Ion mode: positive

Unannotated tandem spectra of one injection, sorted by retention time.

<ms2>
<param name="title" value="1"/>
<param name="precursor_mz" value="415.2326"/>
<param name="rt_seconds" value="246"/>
<mass>81.069 125.096 143.105 171.105 189.112 190.115 227.125 228.130 237.130 351.178 395.229 397.261 398.234 415.231</mass>
<ab>65 90 89 113 87 84 65 79 68 58 65 65 60 999</ab>
</ms2>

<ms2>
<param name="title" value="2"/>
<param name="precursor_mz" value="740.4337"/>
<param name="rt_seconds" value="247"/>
<mass>163.074 173.135 184.073 185.077 405.230 455.220 582.296 629.367 723.434 725.148 737.437 738.354 738.403 740.430</mass>
<ab>73 84 999 190 113 86 82 82 86 75 168 168 119 382</ab>
</ms2>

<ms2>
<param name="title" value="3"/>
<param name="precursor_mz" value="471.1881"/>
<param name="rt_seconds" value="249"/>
<mass>167.109 183.060 201.094 227.061 227.111 245.070 263.077 301.091 315.214 435.276 468.265 469.232 469.288 471.191</mass>
<ab>140 131 149 193 174 243 258 327 134 149 146 215 168 999</ab>
</ms2>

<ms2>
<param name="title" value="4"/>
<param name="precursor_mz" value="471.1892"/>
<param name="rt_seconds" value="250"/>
<mass>135.080 184.076 204.090 213.110 227.058 245.078 251.118 263.079 435.278 437.256 468.268 469.240 469.287 471.189</mass>
<ab>154 93 105 95 152 152 87 142 107 89 152 111 91 999</ab>
</ms2>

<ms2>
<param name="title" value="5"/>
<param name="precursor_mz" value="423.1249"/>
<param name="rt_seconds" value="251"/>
<mass>89.061 139.106 147.105 156.012 253.055 261.139 268.124 285.024 287.011 403.203 420.279 421.191 421.254 423.130</mass>
<ab>216 389 161 190 190 178 237 787 178 216 296 161 999 576</ab>
</ms2>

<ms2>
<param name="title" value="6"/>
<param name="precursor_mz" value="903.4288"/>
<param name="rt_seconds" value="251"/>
<mass>109.069 184.073 245.066 301.095 345.210 427.242 455.220 471.190 472.188 475.180 477.210 686.065 901.443 903.423</mass>
<ab>81 73 98 119 76 73 125 999 208 86 76 83 118 73</ab>
</ms2>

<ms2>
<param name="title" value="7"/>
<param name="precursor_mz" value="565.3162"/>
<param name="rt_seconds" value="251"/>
<mass>89.051 127.073 147.078 177.119 214.133 237.107 317.693 381.231 445.221 465.286 562.305 562.343 563.317 563.356</mass>
<ab>107 131 101 159 107 140 104 101 120 104 112 216 608 999</ab>
</ms2>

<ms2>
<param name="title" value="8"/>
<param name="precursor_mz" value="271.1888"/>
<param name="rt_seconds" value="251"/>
<mass>83.049 89.059 99.037 113.096 130.998 138.139 151.152 165.093 203.146 204.073 225.128 226.056 255.095 271.185</mass>
<ab>88 82 85 85 85 123 88 88 88 107 110 101 98 999</ab>
</ms2>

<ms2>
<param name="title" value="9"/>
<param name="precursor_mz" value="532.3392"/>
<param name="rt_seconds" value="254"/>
<mass>97.062 101.059 133.085 147.082 151.112 177.101 239.128 263.125 333.167 475.270 479.332 517.313 529.354 530.336</mass>
<ab>523 713 821 511 511 999 915 749 500 547 606 500 951 571</ab>
</ms2>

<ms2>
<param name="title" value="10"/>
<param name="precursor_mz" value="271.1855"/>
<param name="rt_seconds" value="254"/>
<mass>85.101 93.066 97.103 111.044 122.036 132.027 149.009 155.064 165.119 170.967 173.134 235.216 251.152 271.187</mass>
<ab>84 61 68 58 84 61 79 81 81 61 155 76 66 999</ab>
</ms2>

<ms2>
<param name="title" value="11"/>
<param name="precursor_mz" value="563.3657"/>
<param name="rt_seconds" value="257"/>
<mass>89.057 133.086 217.152 227.054 263.114 288.077 293.174 309.164 311.220 319.250 375.214 387.232 561.291 561.344</mass>
<ab>217 224 120 162 102 123 136 110 102 128 104 175 394 999</ab>
</ms2>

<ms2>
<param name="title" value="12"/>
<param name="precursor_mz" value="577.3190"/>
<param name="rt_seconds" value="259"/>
<mass>133.088 165.092 184.071 189.101 227.161 246.073 251.121 337.194 363.208 417.214 437.253 514.073 557.297 575.324</mass>
<ab>262 229 218 218 279 279 257 257 424 218 285 218 285 999</ab>
</ms2>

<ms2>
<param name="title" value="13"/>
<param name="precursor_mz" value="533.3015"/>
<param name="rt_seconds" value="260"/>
<mass>145.066 235.132 245.131 317.174 333.205 351.208 357.251 375.217 393.225 395.291 526.754 531.222 531.298 533.304</mass>
<ab>105 114 97 140 121 97 97 97 105 100 109 124 445 999</ab>
</ms2>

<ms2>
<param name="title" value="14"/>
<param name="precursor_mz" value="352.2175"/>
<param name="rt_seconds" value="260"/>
<mass>95.089 183.136 186.960 191.036 199.031 199.064 247.928 257.158 269.091 280.091 335.278 343.140 350.199 352.214</mass>
<ab>184 184 190 178 207 178 195 270 184 224 258 213 213 999</ab>
</ms2>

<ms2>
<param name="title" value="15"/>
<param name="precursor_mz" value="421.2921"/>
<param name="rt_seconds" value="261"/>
<mass>124.044 149.097 163.072 209.114 361.234 385.282 402.278 403.190 403.278 404.218 404.286 419.244 419.271 421.294</mass>
<ab>47 32 44 39 31 29 40 31 63 53 47 387 291 999</ab>
</ms2>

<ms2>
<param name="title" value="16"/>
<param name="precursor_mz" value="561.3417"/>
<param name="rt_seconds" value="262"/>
<mass>158.091 169.085 180.106 203.147 209.108 245.147 307.157 361.144 367.268 378.184 448.271 527.325 559.324 561.333</mass>
<ab>179 199 262 194 209 286 199 257 184 223 286 204 999 912</ab>
</ms2>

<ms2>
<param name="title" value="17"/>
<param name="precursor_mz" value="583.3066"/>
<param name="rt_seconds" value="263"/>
<mass>165.023 184.072 199.091 247.111 265.169 285.022 409.156 507.256 580.358 581.159 581.234 581.293 581.369 583.305</mass>
<ab>130 215 143 143 127 247 127 137 283 280 169 273 267 999</ab>
</ms2>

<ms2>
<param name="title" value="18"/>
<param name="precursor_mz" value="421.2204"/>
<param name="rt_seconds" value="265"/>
<mass>175.076 206.113 209.156 211.096 213.144 233.112 293.131 401.263 403.283 409.213 419.205 419.237 419.277 421.222</mass>
<ab>57 57 62 120 52 107 52 63 98 51 177 704 437 999</ab>
</ms2>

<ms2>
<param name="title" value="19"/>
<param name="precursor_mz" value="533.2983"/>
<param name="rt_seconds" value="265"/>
<mass>199.095 309.141 333.202 335.187 351.217 387.196 391.200 393.225 461.255 463.235 471.287 477.288 531.290 531.370</mass>
<ab>387 302 356 496 403 418 418 519 325 310 318 573 999 380</ab>
</ms2>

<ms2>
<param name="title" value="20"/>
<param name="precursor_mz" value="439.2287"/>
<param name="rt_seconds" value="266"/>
<mass>104.052 156.009 171.108 233.142 273.981 285.021 312.128 331.117 421.258 436.287 437.214 437.257 437.279 439.233</mass>
<ab>83 138 97 90 81 161 313 115 99 117 101 216 216 999</ab>
</ms2>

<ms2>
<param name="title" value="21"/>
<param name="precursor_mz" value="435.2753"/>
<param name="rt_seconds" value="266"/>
<mass>125.096 133.100 183.113 189.107 228.132 285.088 308.181 319.186 377.231 399.237 417.256 431.526 433.253 435.271</mass>
<ab>52 56 39 30 32 29 29 33 37 52 53 35 284 999</ab>
</ms2>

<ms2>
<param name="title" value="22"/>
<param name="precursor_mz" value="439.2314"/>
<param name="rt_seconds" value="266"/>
<mass>134.068 157.123 229.085 285.021 287.017 294.114 311.039 312.128 313.126 391.268 423.115 436.284 437.271 439.225</mass>
<ab>70 86 83 162 72 171 151 163 105 105 75 156 185 999</ab>
</ms2>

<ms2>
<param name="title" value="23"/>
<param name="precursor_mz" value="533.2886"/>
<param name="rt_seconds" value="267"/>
<mass>95.050 99.045 213.121 227.135 267.154 327.173 375.216 377.195 419.237 530.354 531.260 531.295 531.349 531.768</mass>
<ab>360 322 329 329 304 310 329 348 594 367 348 999 500 348</ab>
</ms2>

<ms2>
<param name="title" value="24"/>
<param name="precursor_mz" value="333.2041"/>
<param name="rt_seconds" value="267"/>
<mass>107.094 109.103 145.065 159.108 171.080 173.133 181.125 197.132 202.105 209.138 211.102 269.188 331.183 333.202</mass>
<ab>115 112 126 91 104 112 88 126 142 96 88 94 222 999</ab>
</ms2>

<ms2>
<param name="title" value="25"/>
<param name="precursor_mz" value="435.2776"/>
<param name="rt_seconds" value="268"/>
<mass>93.074 205.116 237.060 291.160 319.188 336.226 399.153 399.214 399.268 400.252 417.279 433.220 433.254 435.273</mass>
<ab>33 30 34 47 71 30 31 37 47 41 50 122 264 999</ab>
</ms2>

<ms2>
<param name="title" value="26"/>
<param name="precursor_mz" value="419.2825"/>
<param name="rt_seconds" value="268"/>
<mass>150.098 212.087 227.126 229.145 233.115 245.135 309.050 399.233 400.242 401.269 402.352 417.231 417.255 419.277</mass>
<ab>85 93 198 116 132 120 101 97 134 170 91 304 328 999</ab>
</ms2>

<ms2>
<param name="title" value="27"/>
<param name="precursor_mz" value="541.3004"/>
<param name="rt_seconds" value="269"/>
<mass>89.060 95.087 99.044 125.094 146.091 215.179 245.186 337.164 415.141 525.371 538.634 539.233 539.281 541.293</mass>
<ab>164 125 199 193 131 161 146 128 134 140 155 172 170 999</ab>
</ms2>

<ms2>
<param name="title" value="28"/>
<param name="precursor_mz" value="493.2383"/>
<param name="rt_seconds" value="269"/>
<mass>125.096 127.116 179.105 245.084 249.110 293.178 369.278 437.056 455.199 490.223 490.287 491.222 491.258 491.298</mass>
<ab>216 229 235 254 490 254 286 254 254 369 369 324 414 999</ab>
</ms2>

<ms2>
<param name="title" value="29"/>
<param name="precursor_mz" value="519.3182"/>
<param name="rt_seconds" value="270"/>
<mass>97.103 99.042 125.095 175.087 188.100 213.116 217.105 225.801 341.207 359.204 501.315 503.323 516.276 517.317</mass>
<ab>127 212 166 157 118 170 136 127 142 124 160 124 121 999</ab>
</ms2>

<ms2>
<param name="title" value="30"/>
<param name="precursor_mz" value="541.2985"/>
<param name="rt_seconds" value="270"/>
<mass>89.058 111.083 121.102 123.072 124.080 141.082 177.113 233.163 305.137 315.183 471.344 539.290 539.326 541.302</mass>
<ab>163 152 154 115 152 154 118 138 152 216 138 208 157 999</ab>
</ms2>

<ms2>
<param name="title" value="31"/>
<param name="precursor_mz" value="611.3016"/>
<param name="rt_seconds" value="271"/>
<mass>133.085 153.098 167.067 349.201 385.250 403.283 427.217 435.234 509.301 608.321 609.289 609.333 609.691 611.305</mass>
<ab>119 166 173 145 122 122 185 122 151 214 352 506 135 999</ab>
</ms2>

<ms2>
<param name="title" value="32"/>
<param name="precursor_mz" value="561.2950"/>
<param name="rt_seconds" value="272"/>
<mass>133.080 145.100 175.110 193.128 227.134 239.151 251.129 265.151 332.872 387.201 401.210 525.267 543.281 559.320</mass>
<ab>243 162 152 191 156 162 175 191 162 188 473 182 237 999</ab>
</ms2>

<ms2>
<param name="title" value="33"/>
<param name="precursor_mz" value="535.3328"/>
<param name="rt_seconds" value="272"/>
<mass>124.080 133.098 211.135 213.126 275.163 279.139 291.166 319.150 351.183 419.236 501.285 517.284 533.306 533.377</mass>
<ab>143 112 105 153 222 110 115 139 112 208 146 131 999 172</ab>
</ms2>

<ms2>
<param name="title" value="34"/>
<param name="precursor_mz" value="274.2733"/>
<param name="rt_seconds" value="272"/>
<mass>84.057 127.046 131.092 151.076 153.120 175.067 180.088 199.099 207.100 245.123 256.264 257.077 258.113 274.276</mass>
<ab>78 69 60 64 67 62 75 58 55 80 142 62 78 999</ab>
</ms2>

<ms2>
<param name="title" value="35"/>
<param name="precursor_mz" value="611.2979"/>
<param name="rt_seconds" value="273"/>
<mass>89.059 103.073 177.111 245.136 275.161 279.183 309.169 409.225 608.326 608.361 609.295 609.332 609.351 609.686</mass>
<ab>587 659 772 474 587 474 525 711 597 525 638 999 968 762</ab>
</ms2>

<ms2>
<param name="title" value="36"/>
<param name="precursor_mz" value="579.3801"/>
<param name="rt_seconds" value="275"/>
<mass>146.097 174.131 183.098 290.184 309.172 343.146 363.226 405.205 419.214 419.254 437.241 477.296 576.339 577.336</mass>
<ab>120 143 163 173 213 123 166 153 173 150 193 127 330 999</ab>
</ms2>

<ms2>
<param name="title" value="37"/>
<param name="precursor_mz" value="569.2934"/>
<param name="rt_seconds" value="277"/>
<mass>133.085 165.090 166.086 209.114 227.129 375.203 381.194 395.205 409.221 443.255 566.358 567.271 567.314 569.294</mass>
<ab>84 57 83 67 67 71 58 106 72 57 103 163 313 999</ab>
</ms2>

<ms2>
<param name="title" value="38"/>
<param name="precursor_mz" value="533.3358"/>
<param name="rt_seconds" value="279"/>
<mass>89.064 121.064 155.105 185.129 193.121 221.154 233.110 343.188 371.250 393.236 497.282 518.325 531.293 531.349</mass>
<ab>326 385 411 313 274 287 268 477 294 274 385 333 999 379</ab>
</ms2>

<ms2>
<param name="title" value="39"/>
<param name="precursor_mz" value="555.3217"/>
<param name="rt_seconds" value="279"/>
<mass>89.059 103.073 123.118 127.115 139.070 173.114 191.144 253.075 395.202 539.356 553.263 553.300 553.331 555.314</mass>
<ab>126 69 80 82 118 79 84 72 102 75 103 161 195 999</ab>
</ms2>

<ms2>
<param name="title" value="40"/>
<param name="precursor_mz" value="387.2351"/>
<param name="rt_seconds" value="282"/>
<mass>95.085 127.070 167.106 187.064 243.226 245.128 263.123 288.135 310.200 333.217 340.141 357.000 385.225 387.236</mass>
<ab>161 172 103 134 103 110 103 134 148 93 124 110 127 999</ab>
</ms2>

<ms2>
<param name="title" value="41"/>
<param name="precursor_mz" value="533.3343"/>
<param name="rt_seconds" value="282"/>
<mass>89.057 97.102 122.101 184.074 345.219 373.220 374.228 387.222 388.244 515.328 516.321 530.277 531.290 531.368</mass>
<ab>256 268 298 445 567 999 311 347 372 719 542 286 780 512</ab>
</ms2>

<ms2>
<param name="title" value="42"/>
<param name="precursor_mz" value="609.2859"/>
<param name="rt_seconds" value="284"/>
<mass>89.060 123.082 124.058 133.086 177.110 245.072 266.094 335.185 407.194 421.181 423.204 427.179 606.390 607.348</mass>
<ab>758 481 481 854 686 866 529 590 565 782 686 542 542 999</ab>
</ms2>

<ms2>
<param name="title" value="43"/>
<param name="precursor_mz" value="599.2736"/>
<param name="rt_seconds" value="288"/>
<mass>115.074 133.086 138.097 173.122 199.064 214.115 263.084 425.185 439.162 596.315 596.354 597.285 597.354 599.274</mass>
<ab>230 233 221 199 192 189 189 189 205 274 309 195 400 999</ab>
</ms2>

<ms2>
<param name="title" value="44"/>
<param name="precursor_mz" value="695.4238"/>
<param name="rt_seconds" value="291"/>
<mass>89.061 133.087 173.100 184.072 189.115 195.106 349.157 479.277 489.246 567.302 692.369 692.409 693.377 695.421</mass>
<ab>129 192 107 361 114 136 107 114 119 116 141 133 194 999</ab>
</ms2>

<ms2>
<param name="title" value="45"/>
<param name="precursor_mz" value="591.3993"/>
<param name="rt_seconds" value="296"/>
<mass>87.045 89.061 157.084 171.099 227.126 383.206 397.241 401.216 402.225 416.248 553.300 571.315 589.300 589.345</mass>
<ab>201 373 191 221 626 360 172 999 263 198 392 396 185 639</ab>
</ms2>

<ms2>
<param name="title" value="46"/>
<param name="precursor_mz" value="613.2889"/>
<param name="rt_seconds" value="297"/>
<mass>133.090 147.103 173.121 177.112 213.117 227.131 245.067 345.197 355.224 425.183 453.187 595.436 611.300 613.287</mass>
<ab>296 176 140 240 248 218 193 156 206 639 179 162 999 678</ab>
</ms2>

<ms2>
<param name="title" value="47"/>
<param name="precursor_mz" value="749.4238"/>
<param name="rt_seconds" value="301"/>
<mass>103.077 133.087 177.112 184.076 221.140 257.135 333.155 335.218 437.192 438.195 746.439 747.434 747.482 749.432</mass>
<ab>77 64 62 79 62 76 59 87 999 295 72 154 100 96</ab>
</ms2>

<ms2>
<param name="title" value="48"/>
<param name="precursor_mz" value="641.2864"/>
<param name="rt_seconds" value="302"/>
<mass>213.139 227.058 227.126 245.068 263.083 301.097 415.168 453.182 454.180 455.235 639.323 639.370 639.411 641.288</mass>
<ab>88 125 312 363 197 121 103 412 138 95 174 118 93 999</ab>
</ms2>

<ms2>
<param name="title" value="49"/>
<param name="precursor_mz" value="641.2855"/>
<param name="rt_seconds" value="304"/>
<mass>89.057 133.088 227.059 227.126 228.131 245.065 263.076 415.168 453.175 454.179 471.189 639.333 639.411 641.283</mass>
<ab>105 115 179 416 164 118 180 92 543 99 185 137 101 999</ab>
</ms2>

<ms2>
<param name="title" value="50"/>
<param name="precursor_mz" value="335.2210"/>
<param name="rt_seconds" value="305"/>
<mass>87.075 101.023 123.116 135.075 139.007 186.924 201.172 217.199 249.146 276.203 326.675 333.162 333.205 335.217</mass>
<ab>34 27 29 37 29 26 28 37 31 37 31 34 83 999</ab>
</ms2>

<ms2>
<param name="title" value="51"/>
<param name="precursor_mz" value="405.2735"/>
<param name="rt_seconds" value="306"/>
<mass>123.077 125.095 171.106 249.131 325.168 344.419 346.212 367.158 377.204 382.794 403.177 403.252 403.280 405.275</mass>
<ab>82 116 82 130 79 79 82 84 79 91 132 183 342 999</ab>
</ms2>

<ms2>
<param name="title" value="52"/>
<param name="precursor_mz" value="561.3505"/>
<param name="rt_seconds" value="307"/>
<mass>125.056 133.086 245.136 359.238 377.259 385.222 393.233 401.255 403.216 527.312 543.371 558.376 559.322 559.394</mass>
<ab>234 491 411 223 268 303 223 348 217 234 234 217 999 251</ab>
</ms2>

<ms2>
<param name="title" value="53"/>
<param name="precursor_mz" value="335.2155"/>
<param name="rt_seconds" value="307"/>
<mass>78.037 144.097 151.150 167.101 227.106 316.244 317.166 323.028 325.661 326.174 329.128 333.149 333.194 335.220</mass>
<ab>38 28 24 29 26 25 31 27 27 27 25 40 105 999</ab>
</ms2>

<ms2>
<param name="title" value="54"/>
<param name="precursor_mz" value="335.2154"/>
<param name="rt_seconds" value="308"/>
<mass>139.111 162.097 162.915 177.071 180.024 197.117 215.115 220.107 232.122 254.245 257.045 263.092 333.200 335.220</mass>
<ab>37 39 33 38 31 36 37 36 31 30 56 38 82 999</ab>
</ms2>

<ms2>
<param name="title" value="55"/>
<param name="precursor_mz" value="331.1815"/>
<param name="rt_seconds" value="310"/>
<mass>83.048 93.070 95.086 121.093 123.111 137.008 149.059 159.004 167.118 184.078 239.127 279.170 295.223 329.234</mass>
<ab>600 620 819 719 660 640 999 600 620 699 640 620 840 840</ab>
</ms2>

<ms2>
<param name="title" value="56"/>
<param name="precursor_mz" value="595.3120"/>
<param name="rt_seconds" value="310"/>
<mass>83.048 87.042 173.132 175.107 177.110 185.116 281.128 291.186 447.215 579.247 583.324 592.357 593.328 595.308</mass>
<ab>98 95 111 120 191 109 120 95 104 102 95 207 529 999</ab>
</ms2>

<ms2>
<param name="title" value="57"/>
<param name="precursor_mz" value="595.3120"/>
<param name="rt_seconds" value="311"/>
<mass>89.059 133.086 151.113 166.094 168.109 177.108 197.190 225.108 313.209 371.224 393.237 592.350 593.327 595.307</mass>
<ab>126 88 72 80 71 155 59 59 64 62 59 63 400 999</ab>
</ms2>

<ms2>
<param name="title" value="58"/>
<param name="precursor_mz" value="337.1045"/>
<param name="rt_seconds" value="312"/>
<mass>163.022 189.134 192.105 195.098 201.164 255.113 284.165 287.106 288.150 299.217 301.220 319.291 335.221 337.106</mass>
<ab>39 41 44 39 39 52 44 55 42 53 41 41 900 999</ab>
</ms2>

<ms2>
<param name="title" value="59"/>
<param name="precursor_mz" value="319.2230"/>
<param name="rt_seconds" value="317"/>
<mass>85.107 89.060 109.102 149.098 196.132 215.142 217.073 221.117 243.136 271.208 282.260 300.256 317.211 319.222</mass>
<ab>41 53 63 57 36 45 58 41 34 87 57 51 999 904</ab>
</ms2>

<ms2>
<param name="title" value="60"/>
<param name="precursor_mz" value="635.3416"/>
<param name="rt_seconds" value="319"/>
<mass>133.084 163.115 249.111 317.212 319.224 337.240 423.208 433.265 447.245 475.233 578.355 632.364 633.371 635.335</mass>
<ab>78 124 122 99 85 70 80 83 111 75 70 70 295 999</ab>
</ms2>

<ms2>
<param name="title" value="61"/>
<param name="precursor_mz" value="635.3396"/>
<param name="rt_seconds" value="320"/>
<mass>89.058 119.089 147.101 163.110 195.112 249.112 319.223 447.234 475.224 632.357 632.406 633.344 633.410 635.343</mass>
<ab>67 74 70 63 73 66 93 63 72 60 79 135 152 999</ab>
</ms2>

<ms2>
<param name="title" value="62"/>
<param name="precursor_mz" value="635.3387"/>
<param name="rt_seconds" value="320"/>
<mass>101.063 115.074 209.113 225.096 227.124 249.107 319.225 447.242 475.238 574.335 632.301 632.428 633.407 635.342</mass>
<ab>49 49 52 54 82 78 157 56 57 50 54 76 137 999</ab>
</ms2>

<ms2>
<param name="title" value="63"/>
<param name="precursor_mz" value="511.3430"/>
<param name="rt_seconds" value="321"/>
<mass>93.073 136.038 140.050 149.099 155.107 171.103 185.063 197.130 280.163 369.140 461.345 509.277 509.320 511.342</mass>
<ab>102 76 64 90 68 68 88 86 68 82 66 120 78 999</ab>
</ms2>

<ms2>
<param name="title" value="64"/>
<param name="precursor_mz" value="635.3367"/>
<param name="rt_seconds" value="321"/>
<mass>80.053 125.097 149.098 177.114 181.096 329.205 333.207 349.190 409.223 475.232 632.315 633.372 633.481 635.345</mass>
<ab>121 140 168 107 100 114 116 119 245 212 121 340 116 999</ab>
</ms2>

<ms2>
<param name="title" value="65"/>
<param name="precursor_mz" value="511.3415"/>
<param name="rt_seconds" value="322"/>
<mass>125.096 133.085 182.130 184.074 202.121 215.142 216.188 263.164 304.139 352.203 477.382 508.397 509.316 511.339</mass>
<ab>92 94 76 69 82 71 76 90 92 84 90 106 163 999</ab>
</ms2>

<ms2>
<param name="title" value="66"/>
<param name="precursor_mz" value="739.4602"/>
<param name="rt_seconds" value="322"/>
<mass>89.061 133.084 171.103 177.115 245.136 413.208 639.356 718.406 736.362 736.470 737.359 737.407 737.498 739.459</mass>
<ab>177 198 129 141 168 171 126 150 198 180 315 402 888 999</ab>
</ms2>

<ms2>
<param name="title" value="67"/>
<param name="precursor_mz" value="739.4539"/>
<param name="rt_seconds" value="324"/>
<mass>87.045 107.087 133.082 187.116 227.126 353.233 431.254 641.412 735.451 736.403 736.456 737.397 737.505 739.461</mass>
<ab>138 209 206 125 125 154 125 151 164 209 141 479 999 893</ab>
</ms2>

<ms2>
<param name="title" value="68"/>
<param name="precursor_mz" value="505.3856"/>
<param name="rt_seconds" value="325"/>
<mass>153.081 159.083 225.099 240.081 315.188 343.192 350.318 351.322 453.330 458.190 471.340 503.252 503.326 505.386</mass>
<ab>33 32 143 36 46 34 552 158 69 56 37 36 273 999</ab>
</ms2>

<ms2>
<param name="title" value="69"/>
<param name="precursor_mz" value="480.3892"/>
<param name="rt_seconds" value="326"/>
<mass>199.167 200.105 201.104 273.219 281.294 282.297 350.321 365.192 387.155 405.158 428.196 477.278 478.398 480.394</mass>
<ab>166 131 102 100 120 168 458 102 141 166 116 185 114 999</ab>
</ms2>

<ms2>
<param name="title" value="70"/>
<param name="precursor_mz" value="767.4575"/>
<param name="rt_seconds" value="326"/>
<mass>89.054 115.076 121.112 125.091 133.088 305.147 437.216 457.118 471.251 579.345 764.389 764.452 765.442 767.463</mass>
<ab>88 126 61 67 70 84 108 63 69 117 72 78 207 999</ab>
</ms2>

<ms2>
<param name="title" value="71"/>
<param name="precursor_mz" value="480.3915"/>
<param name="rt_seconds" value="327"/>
<mass>199.168 200.101 281.297 282.301 325.324 350.316 351.329 352.329 369.137 387.150 405.168 478.294 478.414 480.391</mass>
<ab>228 132 59 63 63 385 93 60 75 76 68 84 100 999</ab>
</ms2>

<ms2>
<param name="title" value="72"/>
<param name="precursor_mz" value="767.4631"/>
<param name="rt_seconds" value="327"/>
<mass>133.084 266.162 283.113 321.147 407.170 571.334 589.312 738.826 763.418 764.394 764.434 764.515 765.438 767.468</mass>
<ab>65 45 45 45 43 48 49 59 47 49 60 51 196 999</ab>
</ms2>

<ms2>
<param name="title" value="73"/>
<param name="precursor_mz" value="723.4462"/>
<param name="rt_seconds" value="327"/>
<mass>89.059 147.119 184.071 202.090 312.175 347.161 399.250 571.305 720.119 720.434 720.503 721.366 721.449 723.446</mass>
<ab>141 67 78 74 74 70 106 69 92 103 96 88 155 999</ab>
</ms2>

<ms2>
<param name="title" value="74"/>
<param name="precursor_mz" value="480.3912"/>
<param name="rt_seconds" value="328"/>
<mass>199.164 200.105 281.295 282.303 337.274 350.316 351.319 352.329 368.320 387.153 423.169 478.380 478.423 480.391</mass>
<ab>93 170 87 47 46 568 106 47 45 51 41 44 75 999</ab>
</ms2>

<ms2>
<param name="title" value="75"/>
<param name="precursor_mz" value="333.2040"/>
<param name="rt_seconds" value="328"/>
<mass>94.071 143.085 149.124 158.996 181.052 204.967 209.044 218.161 220.133 235.136 282.997 316.204 320.659 333.202</mass>
<ab>70 76 108 95 63 73 98 92 67 73 79 98 79 999</ab>
</ms2>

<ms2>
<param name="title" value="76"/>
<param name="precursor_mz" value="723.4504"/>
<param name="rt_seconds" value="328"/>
<mass>133.087 184.075 199.172 227.128 285.023 553.301 687.447 709.442 720.382 720.416 720.493 721.384 721.457 723.459</mass>
<ab>149 200 193 177 113 110 121 113 211 121 198 275 262 999</ab>
</ms2>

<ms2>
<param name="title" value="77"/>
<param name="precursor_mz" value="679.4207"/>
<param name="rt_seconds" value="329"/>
<mass>97.062 125.094 147.101 191.122 227.136 328.159 487.295 645.340 661.419 663.341 676.340 676.413 677.416 679.428</mass>
<ab>74 72 81 120 76 84 72 72 90 76 116 97 215 999</ab>
</ms2>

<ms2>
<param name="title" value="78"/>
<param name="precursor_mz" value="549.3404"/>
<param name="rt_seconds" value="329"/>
<mass>121.099 135.080 155.075 185.128 199.173 254.141 263.161 341.197 375.246 530.321 535.324 538.052 547.358 549.336</mass>
<ab>123 92 117 92 157 105 130 126 102 120 126 92 999 265</ab>
</ms2>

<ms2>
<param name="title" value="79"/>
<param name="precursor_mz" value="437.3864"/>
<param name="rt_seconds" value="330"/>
<mass>93.069 125.094 139.086 155.084 157.096 157.165 176.072 351.339 407.148 435.231 435.254 435.317 435.371 437.386</mass>
<ab>16 20 26 34 204 13 20 15 14 23 24 90 82 999</ab>
</ms2>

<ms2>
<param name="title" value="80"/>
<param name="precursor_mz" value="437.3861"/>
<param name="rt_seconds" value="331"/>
<mass>115.086 134.084 139.087 157.097 158.097 200.139 207.126 398.234 416.194 417.257 435.235 435.320 435.369 437.386</mass>
<ab>13 10 25 190 27 16 11 10 12 11 20 176 108 999</ab>
</ms2>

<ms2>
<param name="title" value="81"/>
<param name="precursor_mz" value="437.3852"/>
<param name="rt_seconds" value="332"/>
<mass>139.087 155.084 157.097 158.100 177.094 200.145 329.714 341.238 434.378 435.242 435.275 435.319 435.374 437.385</mass>
<ab>34 12 254 11 11 12 10 12 10 40 33 122 82 999</ab>
</ms2>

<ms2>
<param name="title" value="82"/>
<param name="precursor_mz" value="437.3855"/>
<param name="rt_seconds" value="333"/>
<mass>89.059 139.089 155.081 157.098 200.138 275.163 282.285 325.324 350.312 413.176 435.270 435.320 435.366 437.384</mass>
<ab>14 32 17 224 24 10 13 15 10 15 23 95 105 999</ab>
</ms2>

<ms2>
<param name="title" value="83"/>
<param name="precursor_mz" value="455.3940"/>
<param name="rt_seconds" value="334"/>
<mass>119.083 133.100 143.106 157.097 174.125 282.280 283.279 321.173 394.345 404.233 433.680 436.040 438.392 455.399</mass>
<ab>45 51 45 139 139 420 149 67 59 70 61 59 49 999</ab>
</ms2>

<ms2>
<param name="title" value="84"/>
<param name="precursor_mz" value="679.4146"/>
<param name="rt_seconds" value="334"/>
<mass>133.089 160.108 163.113 175.121 181.088 184.070 217.128 491.310 492.322 562.365 567.333 677.349 677.512 679.414</mass>
<ab>46 46 45 48 57 100 48 114 53 45 45 198 44 999</ab>
</ms2>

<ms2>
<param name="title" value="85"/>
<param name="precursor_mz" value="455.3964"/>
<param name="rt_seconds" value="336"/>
<mass>157.096 168.120 174.126 282.279 283.287 322.067 351.127 394.337 443.489 452.798 453.252 453.377 453.409 455.396</mass>
<ab>235 78 127 726 87 64 64 68 68 86 71 68 71 999</ab>
</ms2>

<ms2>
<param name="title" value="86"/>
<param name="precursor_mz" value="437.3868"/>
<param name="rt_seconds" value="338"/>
<mass>133.100 139.086 157.060 157.097 158.099 281.294 325.323 326.320 421.266 421.314 428.175 435.319 435.365 437.384</mass>
<ab>12 57 17 232 21 12 62 22 18 12 12 34 34 999</ab>
</ms2>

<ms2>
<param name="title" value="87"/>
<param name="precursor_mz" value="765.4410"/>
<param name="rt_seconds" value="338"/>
<mass>133.084 145.062 194.109 217.129 415.226 425.220 558.284 558.969 575.308 757.966 762.450 763.410 763.458 765.440</mass>
<ab>97 92 97 100 105 97 95 97 117 100 210 347 215 999</ab>
</ms2>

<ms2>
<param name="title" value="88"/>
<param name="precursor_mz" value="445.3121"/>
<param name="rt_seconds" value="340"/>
<mass>277.010 337.209 365.155 383.160 401.169 412.164 419.179 420.177 424.164 435.249 437.188 442.190 443.279 445.315</mass>
<ab>98 39 39 64 251 36 313 75 51 37 148 115 37 999</ab>
</ms2>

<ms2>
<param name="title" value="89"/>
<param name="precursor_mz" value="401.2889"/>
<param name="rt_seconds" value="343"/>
<mass>100.109 129.042 147.052 159.036 201.153 213.115 282.279 283.282 293.247 309.703 383.293 399.318 399.491 401.289</mass>
<ab>13 17 14 13 14 16 764 97 13 15 15 32 15 999</ab>
</ms2>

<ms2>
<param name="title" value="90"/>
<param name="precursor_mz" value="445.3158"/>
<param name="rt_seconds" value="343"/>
<mass>165.091 174.075 259.005 277.004 278.010 383.157 401.169 402.173 419.179 420.180 437.186 442.192 443.344 445.314</mass>
<ab>22 25 34 26 23 65 99 28 109 36 63 60 30 999</ab>
</ms2>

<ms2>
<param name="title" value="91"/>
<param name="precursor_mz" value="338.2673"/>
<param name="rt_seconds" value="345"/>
<mass>131.079 133.088 137.101 151.112 154.142 155.075 162.145 223.144 265.189 279.132 285.096 319.279 321.314 338.266</mass>
<ab>102 106 113 148 92 88 159 85 88 85 92 88 85 999</ab>
</ms2>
